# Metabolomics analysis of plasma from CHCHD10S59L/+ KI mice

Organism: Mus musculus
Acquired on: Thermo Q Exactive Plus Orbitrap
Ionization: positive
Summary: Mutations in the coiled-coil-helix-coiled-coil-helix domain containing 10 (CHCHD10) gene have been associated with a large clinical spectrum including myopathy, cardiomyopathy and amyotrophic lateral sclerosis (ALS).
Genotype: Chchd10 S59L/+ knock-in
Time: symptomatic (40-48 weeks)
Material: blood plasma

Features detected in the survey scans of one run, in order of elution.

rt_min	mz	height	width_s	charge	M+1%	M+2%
9.53	542.323	1.1e6	3	1	28	-
9.53	490.819	5.4e5	40	-	-	-
9.53	151.116	4.3e5	5	-	-	-
9.54	558.297	1.3e6	3	1	34	-
9.54	203.114	8.4e5	4	-	-	-
9.54	572.372	5.4e5	4	-	-	-
9.54	508.341	7.9e5	3	1	27	-
9.54	223.052	4.9e5	4	-	-	-
9.54	141.010	3.9e5	3	-	-	-
9.55	540.394	5.5e5	4	-	-	-
9.55	588.344	3.0e5	4	1	25	-
9.56	74.097	6.5e5	1	-	-	-
9.57	606.297	1.0e6	3	1	30	-
9.57	560.419	3.3e5	3	-	-	-
9.58	590.323	5.5e5	4	1	41	24
9.58	596.265	4.8e5	4	1	30	-
9.58	496.051	3.8e5	3	1	30	-
9.58	60.045	3.6e5	3	-	-	-
9.58	574.318	3.3e5	3	-	-	-
9.58	694.431	3.3e5	4	-	-	-
9.58	125.000	1.2e6	4	-	-	-
9.58	231.062	1.1e6	3	1	13	-
9.58	98.985	9.0e5	7	-	-	-
9.58	478.330	8.9e5	3	1	34	-
9.58	217.130	3.7e5	3	-	-	-
9.59	110.028	4.4e5	3	-	-	-
9.59	523.299	3.5e5	3	-	-	-
9.59	88.076	1.4e6	18	-	-	-
9.59	595.258	4.8e5	3	-	-	-
9.60	699.411	6.9e5	2	1	45	-
9.60	566.456	4.2e5	3	-	-	-
9.60	608.357	2.9e5	3	1	30	-
9.60	114.067	1.0e6	1	-	-	-
9.60	561.402	4.6e5	4	-	-	-
9.61	74.097	6.4e5	2	-	-	-
9.61	571.360	5.9e5	3	-	-	-
9.62	624.389	6.7e5	5	1	44	-
9.62	133.074	1.5e6	3	-	-	-
9.62	136.048	3.1e5	2	-	-	-
9.63	114.067	1.5e6	3	1	5	-
9.63	154.059	4.2e5	4	-	-	-
9.63	610.410	6.1e5	3	-	-	-
9.63	582.298	5.4e5	5	-	-	-
9.63	170.033	5.1e5	3	-	-	-
9.63	83.061	1.0e6	7	-	-	-
9.64	675.411	2.1e6	3	1	42	13
9.64	566.323	6.2e5	5	1	24	-
9.64	506.362	1.2e6	3	-	-	-
9.65	536.373	1.2e6	4	1	42	-
9.65	524.681	6.2e5	2	-	-	-
9.65	600.891	5.9e5	2	2	109	-
9.65	564.328	3.9e5	3	-	-	-
9.65	666.427	3.7e5	2	-	-	-
9.66	147.085	5.7e5	32	-	-	-
9.66	524.056	8.8e5	3	1	32	-
9.66	624.296	6.8e5	4	-	-	-
9.66	536.858	5.9e5	3	-	-	-
9.66	507.366	3.8e5	6	-	-	-
9.67	797.542	1.5e6	2	2	61	-
9.67	862.575	5.4e5	2	2	119	-
9.67	545.841	4.6e5	3	-	-	-
9.67	104.071	1.5e6	2	-	-	-
9.67	98.985	6.3e5	2	-	-	-
9.67	807.024	6.1e5	3	2	58	-
9.67	141.984	3.3e5	3	-	-	-
9.67	592.347	1.7e6	3	1	41	20
9.67	623.290	1.2e6	3	-	-	-
9.67	550.827	1.0e6	3	2	93	-
9.67	613.260	7.5e5	2	-	-	-
9.67	303.193	4.7e5	3	-	-	-
9.68	797.040	1.6e6	3	1	58	-
9.68	153.033	1.1e6	8	-	-	-
9.68	536.355	8.9e5	3	-	-	-
9.68	808.029	6.5e5	2	-	-	-
9.68	524.695	5.6e5	2	1	34	-
9.68	61.041	5.7e5	12	-	-	-
9.68	564.439	3.5e5	4	-	-	-
9.69	144.066	1.4e6	7	-	-	-
9.69	158.082	1.4e6	156	-	-	-
9.69	546.847	3.0e5	3	-	-	-
9.69	106.087	1.5e6	10	-	-	-
9.69	169.046	8.2e5	8	-	-	-
9.69	653.427	3.4e5	3	-	-	-
9.70	568.362	1.9e6	3	1	28	-
9.70	534.346	1.6e6	4	2	97	-
9.70	110.009	1.2e6	10	-	-	-
9.70	86.061	6.3e5	17	-	-	-
9.70	550.320	4.0e5	4	-	-	-
9.70	706.430	3.8e5	3	1	59	-
9.70	128.951	3.4e5	5	-	-	-
9.70	141.066	1.2e6	6	-	-	-
9.70	152.036	9.3e5	8	1	13	-
9.71	482.325	1.3e6	3	1	28	-
9.71	795.524	8.0e5	3	2	80	-
9.71	192.062	1.3e6	7	1	11	-
9.71	287.110	3.1e5	3	-	-	-
9.71	591.334	6.9e5	4	-	-	-
9.71	522.051	3.4e5	3	1	30	-
9.72	548.812	5.2e5	2	-	-	-
9.72	144.066	1.3e6	3	1	8	-
9.72	128.020	1.1e6	9	-	-	-
9.72	522.670	5.3e5	4	1	27	-
9.72	544.829	3.4e5	2	-	-	-
9.73	590.332	1.9e6	4	-	-	-
9.73	549.315	8.4e5	3	2	60	-
9.73	592.329	3.0e5	3	-	-	-
9.73	794.017	1.5e6	3	2	90	-
9.73	621.273	7.9e5	3	1	45	-
9.74	504.345	8.4e5	2	1	27	-
9.74	522.034	3.4e5	3	-	-	-
9.74	497.160	1.0e6	6	1	24	-
9.76	538.424	1.7e6	3	1	26	-
9.76	72.082	4.5e5	7	-	-	-
9.77	527.341	5.0e5	3	2	55	-
9.77	345.701	3.5e5	2	2	40	-
9.78	548.312	8.7e5	3	-	-	-
9.78	74.097	6.9e5	10	-	-	-
9.78	532.337	8.1e5	3	2	46	-
9.79	315.116	9.3e5	3	1	21	17
9.79	169.059	8.4e5	3	1	8	-
9.79	215.052	7.8e5	5	-	-	-
9.79	185.033	6.3e5	2	-	-	-
9.80	119.090	3.3e5	5	-	-	-
9.80	101.072	1.1e6	4	1	6	-
9.80	74.061	4.8e5	19	-	-	-
9.81	171.077	1.2e6	5	1	10	-
9.81	344.694	4.7e5	2	2	50	-
9.81	187.144	3.4e5	3	-	-	-
9.81	531.325	1.9e6	2	2	72	-
9.81	790.994	7.8e5	2	2	131	-
9.81	688.381	5.0e5	3	1	66	-
9.81	148.074	4.3e5	3	-	-	-
9.82	547.298	4.6e5	2	2	48	-
9.82	619.257	4.3e5	3	1	50	-
9.83	468.310	1.1e6	3	1	24	-
9.83	778.993	1.1e6	2	2	69	-
9.83	83.061	1.0e6	6	-	-	-
9.83	588.316	6.4e5	4	1	38	-
9.83	520.029	5.5e5	3	1	28	-
9.83	230.096	4.4e5	3	-	-	-
9.83	546.797	3.8e5	2	1	58	-
9.84	502.329	9.8e5	2	1	32	-
9.84	570.342	7.3e5	5	1	30	-
9.84	582.378	7.2e5	3	-	-	-
9.84	143.082	6.0e5	4	-	-	-
9.84	766.993	1.2e6	2	2	87	-
9.84	316.224	3.9e5	2	-	-	-
9.84	520.661	2.9e5	3	-	-	-
9.84	535.300	1.6e6	6	1	34	-
9.84	102.055	4.0e5	9	-	-	-
9.84	534.796	3.7e5	3	-	-	-
9.84	520.827	3.1e5	2	-	-	-
9.85	171.149	5.5e5	14	-	-	-
9.85	420.287	3.8e5	2	-	-	-
9.85	122.097	1.7e6	14	-	-	-
9.85	61.041	6.1e5	8	-	-	-
9.85	114.092	6.0e5	27	-	-	-
9.85	166.086	5.9e5	5	-	-	-
9.85	566.311	4.9e5	6	-	-	-
9.85	289.177	3.4e5	4	-	-	-
9.86	496.633	1.6e6	1	-	-	-
9.86	496.039	7.3e5	1	-	-	-
9.86	770.466	6.4e5	4	-	-	-
9.86	58.065	4.3e5	4	-	-	-
9.86	782.465	3.1e5	3	-	-	-
9.87	522.797	1.8e6	3	1	55	-
9.87	595.258	1.8e6	4	1	52	-
9.87	166.063	4.7e5	2	-	-	-
9.87	71.073	3.3e5	3	-	-	-
9.87	494.909	3.3e5	2	-	-	-
9.87	495.479	3.0e5	2	-	-	-
9.88	496.623	1.5e6	1	1	26	-
9.88	478.313	6.1e5	3	-	-	-
9.88	495.471	3.9e5	2	-	-	-
9.88	772.469	3.3e5	2	-	-	-
9.88	599.441	4.2e5	3	-	-	-
9.88	125.000	1.6e6	4	-	-	-
9.88	755.995	1.4e6	3	2	69	-
9.88	98.985	1.4e6	4	-	-	-
9.88	564.316	1.4e6	5	1	34	-
9.88	524.300	1.2e6	2	2	48	-
9.88	149.024	4.8e5	31	-	-	-
9.88	258.111	3.5e5	3	-	-	-
9.89	496.049	1.7e6	2	1	24	-
9.89	132.066	3.4e5	50	-	-	-
9.89	523.299	1.9e6	3	-	-	-
9.89	496.640	8.9e5	2	-	-	-
9.89	574.317	3.4e5	3	-	-	-
9.89	497.782	3.1e5	5	-	-	-
9.89	215.085	2.9e5	2	-	-	-
9.90	770.967	1.2e6	3	2	61	-
9.90	177.095	2.9e5	5	-	-	-
9.90	507.826	1.8e6	5	2	54	-
9.90	181.989	2.9e5	4	-	-	-
9.91	736.477	4.0e5	1	-	-	-
9.91	585.228	8.3e5	1	-	-	-
9.91	538.352	6.0e5	4	-	-	-
9.91	150.128	4.6e5	1	-	-	-
9.91	169.978	4.2e5	9	-	-	-
9.91	186.957	3.6e5	2	-	-	-
